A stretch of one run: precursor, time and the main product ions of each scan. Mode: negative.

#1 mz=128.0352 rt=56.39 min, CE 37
dominant: 128.035
minor: 70.195,78.063,104.108

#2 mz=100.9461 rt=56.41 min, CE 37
dominant: 100.946
trace: 71.103,84.951

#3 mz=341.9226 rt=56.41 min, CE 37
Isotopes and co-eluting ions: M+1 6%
dominant: 126.905

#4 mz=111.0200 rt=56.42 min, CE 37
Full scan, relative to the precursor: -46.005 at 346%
dominant: 50.033,111.020
major: 50.609,51.116,54.199,67.836

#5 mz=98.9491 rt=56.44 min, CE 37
dominant: 98.949
trace: 82.954

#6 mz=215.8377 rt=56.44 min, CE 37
dominant: 215.838
major: 126.905
trace: 79.909,122.838

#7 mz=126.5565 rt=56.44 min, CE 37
dominant: 126.905
trace: 127.049

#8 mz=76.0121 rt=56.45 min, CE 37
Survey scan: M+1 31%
dominant: 76.012
trace: 57.679

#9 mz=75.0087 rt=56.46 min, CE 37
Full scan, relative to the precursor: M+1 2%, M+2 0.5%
dominant: 75.009
trace: 72.993

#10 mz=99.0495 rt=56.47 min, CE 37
dominant: 82.954

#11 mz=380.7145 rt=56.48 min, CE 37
dominant: 126.905
minor: 380.715

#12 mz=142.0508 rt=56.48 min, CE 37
dominant: 132.973,133.885,137.979

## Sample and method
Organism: Mus musculus
Acquired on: Thermo Q Exactive Plus Orbitrap
Genotype: GLS2 knockout
Material: primary hepatocytes
Treatment: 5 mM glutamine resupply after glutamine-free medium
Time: 60 min after glutamine
This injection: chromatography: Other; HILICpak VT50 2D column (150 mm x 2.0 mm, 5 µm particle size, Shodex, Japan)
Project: GLS2KO vs WT mouse hepatocytes
